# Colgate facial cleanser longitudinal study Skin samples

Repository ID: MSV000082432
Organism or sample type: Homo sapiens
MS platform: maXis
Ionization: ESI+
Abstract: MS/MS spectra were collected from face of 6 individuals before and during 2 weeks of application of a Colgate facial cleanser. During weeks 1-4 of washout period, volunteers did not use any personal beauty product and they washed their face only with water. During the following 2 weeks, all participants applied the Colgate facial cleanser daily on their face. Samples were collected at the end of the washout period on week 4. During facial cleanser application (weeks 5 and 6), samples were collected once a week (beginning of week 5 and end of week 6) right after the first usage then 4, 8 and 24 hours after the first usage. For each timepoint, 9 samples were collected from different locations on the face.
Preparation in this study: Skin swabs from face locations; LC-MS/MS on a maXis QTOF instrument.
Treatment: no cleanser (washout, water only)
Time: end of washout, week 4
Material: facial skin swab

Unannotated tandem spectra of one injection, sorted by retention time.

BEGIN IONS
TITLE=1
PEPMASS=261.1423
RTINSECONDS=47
86.094 26
95.051 20
130.050 20
132.105 54
159.090 17
170.055 15
198.113 37
217.159 13
234.061 14
234.958 17
243.135 100
244.123 19
245.121 16
246.098 16
END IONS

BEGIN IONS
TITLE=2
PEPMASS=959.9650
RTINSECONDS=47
241.107 13
273.928 13
303.034 23
365.011 14
444.982 13
452.968 22
509.074 21
546.107 11
570.212 18
599.953 12
825.982 13
957.962 17
958.020 50
959.972 100
END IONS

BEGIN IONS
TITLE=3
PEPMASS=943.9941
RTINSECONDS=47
203.038 6
254.030 5
281.052 8
303.038 8
452.033 6
460.750 3
478.978 5
493.115 5
553.007 5
569.911 5
739.620 3
870.214 4
943.996 100
END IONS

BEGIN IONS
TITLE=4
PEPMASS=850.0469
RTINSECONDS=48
247.012 3
299.931 4
363.002 3
409.945 6
431.951 7
471.968 3
543.964 3
563.961 4
655.989 4
675.970 11
696.008 4
808.002 100
809.009 14
850.047 36
END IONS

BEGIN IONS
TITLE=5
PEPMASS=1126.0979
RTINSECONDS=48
170.052 3
188.071 65
189.073 7
201.032 4
203.139 4
204.125 3
205.098 100
206.101 16
209.063 3
457.127 3
527.363 3
535.971 3
922.010 45
923.017 6
END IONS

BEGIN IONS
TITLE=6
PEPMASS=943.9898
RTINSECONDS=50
206.100 6
221.045 8
463.185 7
478.983 4
514.095 6
543.925 4
648.887 5
751.016 4
788.015 2
934.788 5
943.983 100
END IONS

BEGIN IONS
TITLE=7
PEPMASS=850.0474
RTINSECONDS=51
243.948 4
317.928 3
359.946 4
431.949 6
523.954 5
543.964 5
563.957 6
583.966 6
635.972 5
655.970 4
675.970 7
807.998 100
809.003 19
850.050 40
END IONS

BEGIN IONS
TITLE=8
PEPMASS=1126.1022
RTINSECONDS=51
146.059 4
181.014 2
188.071 38
189.072 3
190.076 2
203.136 4
205.097 100
206.097 11
209.084 3
504.269 2
678.980 3
782.983 2
922.021 28
943.985 2
END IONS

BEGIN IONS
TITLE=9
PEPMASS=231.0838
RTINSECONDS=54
86.095 8
87.044 12
95.067 12
132.029 10
184.114 10
184.151 6
185.119 10
191.064 7
191.965 3
195.119 7
231.084 100
END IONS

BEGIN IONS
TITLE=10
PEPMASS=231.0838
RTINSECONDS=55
95.049 4
116.069 11
117.075 7
128.077 6
144.957 4
167.069 5
173.071 4
185.075 4
204.081 4
231.082 100
END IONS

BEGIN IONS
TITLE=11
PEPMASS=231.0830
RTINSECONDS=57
109.106 7
118.004 6
119.086 5
155.064 6
175.191 2
183.185 9
208.975 6
221.033 4
231.082 100
END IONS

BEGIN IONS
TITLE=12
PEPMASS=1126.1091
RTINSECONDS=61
159.099 4
188.070 41
189.077 6
203.053 3
205.096 100
206.102 20
208.096 2
208.125 3
320.916 3
922.002 36
922.999 4
923.050 4
944.982 3
962.991 2
END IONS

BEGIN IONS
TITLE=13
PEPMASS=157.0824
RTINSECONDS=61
83.083 24
106.995 8
125.003 36
138.009 20
140.067 32
157.081 100
END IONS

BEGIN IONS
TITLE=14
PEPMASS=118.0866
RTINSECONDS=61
99.004 19
118.086 100
END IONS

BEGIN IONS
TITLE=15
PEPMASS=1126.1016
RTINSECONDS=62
115.047 3
132.087 3
144.938 3
188.070 44
189.079 8
205.097 100
206.099 9
249.061 3
276.189 3
566.948 3
678.972 3
790.015 4
922.017 35
923.025 4
END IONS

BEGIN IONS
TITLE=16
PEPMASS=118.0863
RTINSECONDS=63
117.055 14
117.956 13
117.979 17
118.046 5
118.064 14
118.086 100
118.120 24
END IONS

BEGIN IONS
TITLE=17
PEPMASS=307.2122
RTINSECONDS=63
123.080 14
156.997 16
159.093 10
183.114 15
191.181 13
223.118 32
224.120 10
239.110 39
265.212 13
271.182 26
287.123 16
291.125 16
305.156 26
307.212 100
END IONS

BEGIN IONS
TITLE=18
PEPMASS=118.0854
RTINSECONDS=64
117.044 5
118.065 13
118.085 100
118.120 12
END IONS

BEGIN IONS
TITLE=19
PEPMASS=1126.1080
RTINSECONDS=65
170.061 3
188.071 56
189.076 4
205.097 100
206.101 10
207.103 5
433.939 3
451.943 2
789.972 4
922.004 21
923.002 4
923.048 5
924.020 2
944.022 2
END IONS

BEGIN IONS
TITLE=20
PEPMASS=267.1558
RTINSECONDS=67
120.082 21
121.103 22
171.101 24
175.154 25
207.039 21
225.185 18
227.190 19
237.222 24
242.897 24
267.154 100
END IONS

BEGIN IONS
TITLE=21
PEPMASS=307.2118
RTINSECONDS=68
117.091 9
173.052 8
182.044 8
211.143 8
223.119 10
224.120 13
227.205 7
239.116 10
243.217 12
245.965 9
249.155 9
263.235 9
305.137 10
307.212 100
END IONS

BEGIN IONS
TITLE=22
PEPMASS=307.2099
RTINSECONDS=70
102.053 12
137.006 6
171.019 19
216.079 9
221.101 6
223.116 20
239.112 5
241.115 6
248.941 6
291.211 13
305.153 6
305.216 10
305.248 8
307.212 100
END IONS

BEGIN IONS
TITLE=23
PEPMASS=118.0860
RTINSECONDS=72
117.956 14
118.064 28
118.086 100
118.125 11
END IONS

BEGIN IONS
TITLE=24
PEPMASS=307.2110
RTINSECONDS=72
111.078 64
137.008 46
153.008 59
171.007 63
188.078 74
199.050 69
210.189 56
229.096 60
239.103 78
249.110 100
278.992 49
285.071 55
291.094 38
305.151 69
END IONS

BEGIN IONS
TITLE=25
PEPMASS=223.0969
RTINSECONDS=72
131.974 18
159.965 17
165.090 8
166.083 20
167.108 16
178.051 13
182.982 10
190.958 10
223.093 100
END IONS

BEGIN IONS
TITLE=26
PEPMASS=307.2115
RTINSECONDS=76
107.074 23
121.017 29
153.003 14
165.094 20
172.022 39
237.182 26
261.101 26
261.236 25
263.082 19
275.093 25
284.092 20
289.283 18
290.138 22
307.215 100
END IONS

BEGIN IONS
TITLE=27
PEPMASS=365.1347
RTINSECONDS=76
89.021 13
171.100 12
186.164 13
188.070 17
207.073 11
265.123 20
281.110 14
297.121 13
319.153 16
346.026 12
348.333 14
363.174 19
363.223 12
365.139 100
END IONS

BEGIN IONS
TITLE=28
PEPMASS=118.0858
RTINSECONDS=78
118.007 27
118.083 100
118.125 30
END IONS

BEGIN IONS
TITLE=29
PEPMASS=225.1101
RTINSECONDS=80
97.971 45
113.963 41
121.099 49
123.119 100
125.097 47
159.970 70
165.055 44
166.076 65
185.991 37
191.178 44
206.155 58
207.138 40
209.155 47
209.190 67
END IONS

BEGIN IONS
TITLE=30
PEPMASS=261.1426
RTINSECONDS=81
86.098 22
117.052 5
132.100 12
139.043 5
167.074 6
169.092 6
198.117 6
199.116 5
215.041 5
215.069 6
239.946 7
243.158 6
244.119 19
261.140 100
END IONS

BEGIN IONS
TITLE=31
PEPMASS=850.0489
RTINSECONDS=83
228.905 5
230.924 4
243.942 4
299.927 6
391.936 4
451.968 5
543.959 4
563.971 5
564.978 5
675.983 10
808.005 100
808.999 15
809.996 4
850.045 36
END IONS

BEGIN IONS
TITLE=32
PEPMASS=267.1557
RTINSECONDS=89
109.068 11
109.102 9
142.981 11
165.060 8
166.087 9
167.140 9
177.102 10
192.161 10
209.188 13
219.952 11
223.043 10
251.020 7
251.040 7
267.155 100
END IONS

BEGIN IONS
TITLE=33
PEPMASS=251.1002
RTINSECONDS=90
115.074 11
115.955 14
153.052 12
161.090 10
192.064 12
215.103 11
227.957 11
235.045 7
235.121 12
235.206 12
251.103 100
END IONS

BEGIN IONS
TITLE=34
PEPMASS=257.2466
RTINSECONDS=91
97.104 36
100.866 42
175.110 34
177.163 66
195.030 82
197.084 54
209.121 45
238.227 61
239.148 100
241.178 61
END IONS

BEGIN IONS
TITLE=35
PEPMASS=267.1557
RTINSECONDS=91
95.086 10
152.069 9
159.083 7
167.107 6
195.008 7
222.110 6
227.201 9
232.987 5
234.935 10
245.106 10
249.148 8
265.146 12
265.171 6
267.156 100
END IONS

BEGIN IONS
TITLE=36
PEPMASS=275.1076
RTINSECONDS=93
95.088 7
174.097 5
181.114 6
204.980 10
217.103 11
227.074 9
227.164 4
235.178 8
239.084 6
257.247 8
273.100 7
273.132 7
273.175 6
275.110 100
END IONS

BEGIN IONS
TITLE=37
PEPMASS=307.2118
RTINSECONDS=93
154.008 10
171.025 14
173.114 12
174.990 14
177.006 11
223.115 12
234.995 13
239.108 24
245.016 12
279.972 14
284.026 14
287.189 12
305.158 33
307.208 100
END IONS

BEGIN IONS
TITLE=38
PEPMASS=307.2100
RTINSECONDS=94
107.069 20
171.012 19
178.084 22
188.061 17
205.122 16
223.116 19
224.119 16
239.115 23
241.108 20
261.056 15
285.103 15
289.195 23
305.157 58
307.212 100
END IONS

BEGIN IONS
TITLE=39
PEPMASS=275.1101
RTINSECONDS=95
145.061 6
173.133 9
201.045 6
203.124 7
215.096 12
240.122 10
241.110 7
249.043 9
258.249 6
273.169 11
275.109 100
END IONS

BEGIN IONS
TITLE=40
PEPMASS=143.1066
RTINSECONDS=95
113.966 10
125.100 61
143.108 100
END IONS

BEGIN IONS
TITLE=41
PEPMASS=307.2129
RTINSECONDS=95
121.017 12
132.100 19
170.057 14
172.016 9
245.091 14
262.102 11
270.256 8
273.080 8
290.280 6
301.120 9
303.087 7
305.151 32
307.215 100
END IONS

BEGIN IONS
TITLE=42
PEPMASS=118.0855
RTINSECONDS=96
117.053 15
117.980 17
118.064 13
118.085 100
118.123 20
END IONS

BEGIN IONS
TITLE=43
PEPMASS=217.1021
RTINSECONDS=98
95.085 14
125.099 11
144.073 4
166.050 11
167.002 8
171.984 9
181.096 6
183.102 17
199.111 14
199.136 11
199.164 5
205.002 11
210.146 11
217.106 100
END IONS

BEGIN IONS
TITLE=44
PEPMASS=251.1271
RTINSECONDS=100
139.049 14
164.115 13
192.134 12
215.148 23
227.028 12
227.965 15
230.000 20
245.962 21
251.128 100
END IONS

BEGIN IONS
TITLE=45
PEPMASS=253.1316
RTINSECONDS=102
87.047 59
103.041 78
137.137 62
156.912 84
157.123 89
193.083 72
194.152 96
199.173 62
217.193 73
219.204 59
235.115 73
235.177 94
235.200 49
237.227 100
END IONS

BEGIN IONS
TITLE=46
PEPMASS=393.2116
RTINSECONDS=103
103.069 19
149.025 49
150.025 19
165.037 17
166.037 18
167.039 30
188.081 18
189.051 17
277.105 20
306.170 21
329.189 19
368.207 20
391.091 26
393.209 100
END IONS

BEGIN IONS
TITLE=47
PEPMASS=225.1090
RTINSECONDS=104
115.983 12
124.085 14
167.028 12
172.100 13
182.095 15
201.970 10
207.098 6
207.980 14
215.029 9
225.112 100
END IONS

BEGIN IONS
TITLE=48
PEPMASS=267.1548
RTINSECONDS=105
99.044 13
113.967 14
137.060 16
151.144 14
155.102 15
157.088 12
172.966 18
177.162 14
179.110 12
225.074 12
242.919 13
249.259 17
265.107 15
267.158 100
END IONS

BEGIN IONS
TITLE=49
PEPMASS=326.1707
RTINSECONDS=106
125.133 38
154.052 31
167.104 32
177.105 34
199.089 31
223.117 37
241.110 31
265.140 27
265.248 30
285.282 59
307.216 40
324.104 31
324.184 39
326.168 100
END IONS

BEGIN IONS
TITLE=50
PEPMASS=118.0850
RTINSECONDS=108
105.488 3
118.086 100
END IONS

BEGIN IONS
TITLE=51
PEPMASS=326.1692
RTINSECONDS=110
85.024 19
85.099 21
133.083 19
152.095 24
165.108 20
230.069 22
235.067 23
280.166 20
285.278 43
289.145 22
307.124 22
307.214 24
308.209 24
326.174 100
END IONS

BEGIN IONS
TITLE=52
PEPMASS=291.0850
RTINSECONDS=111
130.046 12
133.092 14
139.038 88
147.047 12
161.058 18
165.051 14
179.070 20
207.075 12
234.036 15
245.098 12
264.074 13
289.093 49
289.156 24
291.088 100
END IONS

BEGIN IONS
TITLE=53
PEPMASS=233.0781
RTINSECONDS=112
131.972 13
139.076 15
156.994 10
160.987 11
177.071 13
217.070 12
233.081 100
END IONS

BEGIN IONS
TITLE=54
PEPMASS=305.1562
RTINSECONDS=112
76.046 5
137.054 5
139.040 5
145.083 5
167.020 6
169.097 8
171.015 5
190.118 6
201.041 5
205.072 5
210.065 7
217.073 5
223.115 8
305.160 100
END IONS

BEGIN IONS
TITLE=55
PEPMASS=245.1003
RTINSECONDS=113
90.975 5
102.057 16
132.031 13
133.101 16
155.984 20
189.088 14
193.122 14
200.130 21
226.148 10
245.098 100
END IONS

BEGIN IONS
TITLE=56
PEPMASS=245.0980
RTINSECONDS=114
85.095 6
86.096 24
127.108 4
132.027 8
135.083 14
174.161 11
180.804 7
188.070 13
197.122 14
199.070 9
211.129 21
221.076 5
230.075 7
245.100 100
END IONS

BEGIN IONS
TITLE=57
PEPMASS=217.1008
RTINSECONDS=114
97.062 16
101.063 18
144.082 56
145.087 26
154.987 18
159.084 16
165.086 16
174.990 20
181.088 15
183.101 100
199.092 16
200.142 21
201.110 32
217.097 69
END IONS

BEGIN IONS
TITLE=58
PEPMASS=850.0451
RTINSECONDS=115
177.980 4
227.924 4
266.152 3
391.924 3
431.953 4
471.955 4
596.007 3
655.977 5
675.977 12
676.987 4
808.002 100
809.014 15
809.991 4
850.050 26
END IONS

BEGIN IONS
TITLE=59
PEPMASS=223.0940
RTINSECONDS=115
97.967 3
116.988 2
139.962 12
159.973 45
162.125 11
200.964 13
201.976 7
205.084 8
205.123 7
220.113 2
223.097 100
END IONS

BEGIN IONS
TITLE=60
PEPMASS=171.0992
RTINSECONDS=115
133.925 4
144.099 17
154.967 15
171.100 100
END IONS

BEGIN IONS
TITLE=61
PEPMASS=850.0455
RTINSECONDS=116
164.954 4
227.920 4
249.897 4
303.084 3
348.975 4
368.045 4
391.968 3
543.959 9
563.971 7
675.984 19
808.003 100
808.998 14
810.012 4
850.050 32
END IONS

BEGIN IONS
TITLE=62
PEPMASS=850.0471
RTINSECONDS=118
229.039 5
245.935 7
319.934 7
431.945 9
451.949 11
543.971 10
563.959 6
565.957 6
675.974 8
676.991 6
807.998 100
809.001 28
809.054 9
850.046 41
END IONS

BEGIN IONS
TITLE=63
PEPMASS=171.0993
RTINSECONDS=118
84.958 2
171.099 100
END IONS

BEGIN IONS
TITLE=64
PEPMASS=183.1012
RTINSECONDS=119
97.065 13
97.971 15
99.045 30
102.064 18
131.974 31
142.099 16
146.057 18
153.052 15
156.086 16
159.927 17
159.969 69
170.057 26
177.986 16
183.098 100
END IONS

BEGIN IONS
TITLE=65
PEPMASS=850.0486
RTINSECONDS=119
236.961 8
246.924 8
248.915 7
292.949 5
299.920 5
319.941 6
339.929 8
471.951 5
543.964 6
563.962 12
675.988 11
808.005 100
809.000 15
850.054 33
END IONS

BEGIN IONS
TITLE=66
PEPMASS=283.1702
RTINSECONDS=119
99.044 12
116.079 13
130.066 14
133.080 12
137.127 13
163.072 18
165.091 13
177.113 22
205.198 19
223.102 17
226.120 14
242.061 13
267.156 16
283.173 100
END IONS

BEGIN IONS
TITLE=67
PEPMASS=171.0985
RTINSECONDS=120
97.100 14
171.097 100
END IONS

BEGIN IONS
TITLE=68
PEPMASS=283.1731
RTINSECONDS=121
89.056 79
93.067 38
119.090 31
134.083 35
167.030 50
177.111 100
243.225 53
247.234 40
258.094 29
261.070 29
261.242 29
267.129 36
271.074 33
281.134 42
END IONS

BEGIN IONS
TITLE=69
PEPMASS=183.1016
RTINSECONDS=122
93.072 18
97.069 16
97.971 15
99.045 15
114.964 13
124.033 14
125.058 22
137.099 11
141.959 20
150.069 10
159.968 100
160.988 12
165.090 30
177.978 24
END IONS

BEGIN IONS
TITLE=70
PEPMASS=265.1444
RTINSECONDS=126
99.047 16
100.086 15
121.101 32
147.083 16
147.112 22
166.088 25
173.098 18
196.090 16
219.147 19
220.116 16
221.130 21
229.119 18
231.075 19
265.147 100
END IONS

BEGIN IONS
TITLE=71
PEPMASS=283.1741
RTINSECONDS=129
99.078 8
133.089 28
155.067 7
177.111 31
180.082 8
207.099 15
221.141 7
239.140 10
242.151 10
251.210 8
263.234 7
263.956 8
265.251 10
283.178 100
END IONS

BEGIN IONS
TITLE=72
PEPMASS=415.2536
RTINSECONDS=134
95.060 18
133.086 53
177.055 19
177.112 29
184.073 22
229.151 15
233.088 14
265.162 30
267.099 15
319.117 14
357.071 17
395.153 13
413.200 13
415.251 100
END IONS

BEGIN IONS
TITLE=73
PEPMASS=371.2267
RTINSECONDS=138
102.055 10
133.085 39
177.113 62
219.133 9
243.135 10
271.118 11
283.175 10
326.178 10
327.204 21
329.196 12
351.180 9
352.796 9
355.160 16
371.229 100
END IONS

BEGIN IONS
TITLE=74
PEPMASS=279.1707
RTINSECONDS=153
86.096 81
95.082 31
121.082 34
133.052 100
134.053 33
159.121 30
166.087 57
183.104 46
191.066 31
192.043 50
232.113 49
233.034 39
233.136 38
243.157 63
END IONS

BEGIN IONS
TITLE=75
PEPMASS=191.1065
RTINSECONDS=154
107.087 10
119.047 11
121.961 13
131.047 12
132.051 9
145.066 14
145.085 9
149.062 34
150.067 12
158.116 12
173.095 45
174.099 9
175.096 9
191.108 100
END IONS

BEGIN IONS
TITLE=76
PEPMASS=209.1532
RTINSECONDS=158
99.040 57
99.084 22
109.063 25
109.102 21
123.077 20
124.079 24
127.080 19
153.087 28
164.990 18
167.145 29
173.129 38
190.089 23
193.084 18
209.156 100
END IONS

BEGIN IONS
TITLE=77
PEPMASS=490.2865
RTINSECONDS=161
103.039 16
133.085 15
177.114 7
235.121 9
253.086 7
277.123 8
295.136 11
313.141 9
331.153 7
341.148 7
385.206 7
473.259 100
474.262 20
490.285 96
END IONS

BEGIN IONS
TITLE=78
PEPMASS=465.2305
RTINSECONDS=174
151.038 16
167.075 10
249.120 14
267.122 10
267.169 10
269.139 13
312.187 10
313.096 10
383.148 12
411.147 10
447.156 16
463.238 12
463.270 13
465.229 100
END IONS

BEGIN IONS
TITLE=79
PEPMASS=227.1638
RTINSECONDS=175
91.057 14
121.105 12
125.094 14
127.077 12
127.110 75
128.076 12
151.107 21
169.122 26
191.143 29
191.176 15
208.132 14
209.156 93
211.132 12
227.166 100
END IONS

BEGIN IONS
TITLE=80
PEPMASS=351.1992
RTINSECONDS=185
89.059 49
133.085 100
151.100 21
159.071 13
166.089 13
173.081 20
177.109 32
188.106 28
222.143 14
236.138 17
261.124 13
283.172 30
349.167 13
349.212 13
END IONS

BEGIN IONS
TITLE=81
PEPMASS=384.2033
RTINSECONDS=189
87.048 24
89.059 46
105.045 22
133.085 93
165.089 21
177.114 79
210.115 26
221.135 21
255.036 21
267.131 25
283.176 23
294.168 29
349.208 25
384.202 100
END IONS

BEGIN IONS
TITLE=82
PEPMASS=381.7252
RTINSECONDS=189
89.058 41
96.079 29
97.062 31
103.040 69
107.075 34
133.087 31
175.100 31
177.115 100
199.080 32
239.148 36
267.159 31
283.172 66
363.204 38
380.225 82
END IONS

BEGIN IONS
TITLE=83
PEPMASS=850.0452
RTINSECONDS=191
181.048 6
233.107 5
236.960 5
241.139 6
246.913 6
299.929 10
301.090 6
451.951 5
583.965 6
675.977 12
808.000 100
809.013 10
847.447 6
850.050 31
END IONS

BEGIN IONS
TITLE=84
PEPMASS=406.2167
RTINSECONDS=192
103.059 24
133.086 100
136.110 17
151.040 18
163.036 17
177.111 90
221.141 22
225.095 18
232.128 19
253.099 21
333.205 23
351.257 22
387.155 18
406.216 95
END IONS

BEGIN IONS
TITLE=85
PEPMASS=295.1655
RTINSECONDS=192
99.040 26
109.064 26
121.037 51
195.085 28
195.141 31
215.126 34
223.112 31
235.082 27
237.095 46
250.096 30
261.126 29
277.156 48
277.179 49
279.139 100
END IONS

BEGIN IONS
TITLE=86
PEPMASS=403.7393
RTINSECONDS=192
133.086 100
165.111 31
177.116 51
178.117 62
211.127 32
220.176 36
221.135 48
230.147 35
263.132 32
333.200 54
387.155 36
395.227 45
402.154 48
402.219 48
END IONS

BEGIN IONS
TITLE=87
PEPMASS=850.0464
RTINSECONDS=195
181.045 9
182.052 13
245.939 10
248.913 6
323.183 7
343.100 7
550.164 9
655.971 8
675.979 17
808.001 100
808.998 20
847.453 20
848.458 11
850.051 40
END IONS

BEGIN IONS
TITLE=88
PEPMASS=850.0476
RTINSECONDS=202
137.060 8
245.939 5
267.995 5
271.166 5
329.974 4
333.201 4
470.950 4
543.949 5
655.967 6
675.981 15
780.113 4
808.000 100
809.001 13
850.047 36
END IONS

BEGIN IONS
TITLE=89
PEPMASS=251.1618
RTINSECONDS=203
173.095 56
173.137 76
190.131 48
191.139 68
199.067 48
215.144 64
228.204 19
235.172 100
245.071 66
245.128 33
END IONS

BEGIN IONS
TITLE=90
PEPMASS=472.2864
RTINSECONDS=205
127.114 27
133.086 100
144.059 26
177.112 91
184.107 26
200.045 24
220.106 23
222.147 26
231.016 28
255.043 30
261.114 42
305.162 22
310.202 27
448.129 23
END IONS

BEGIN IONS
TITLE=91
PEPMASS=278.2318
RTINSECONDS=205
120.086 4
149.021 5
186.183 20
199.077 4
209.064 4
211.082 11
213.087 4
225.091 5
230.209 13
231.220 7
232.169 45
237.091 8
261.122 5
278.232 100
END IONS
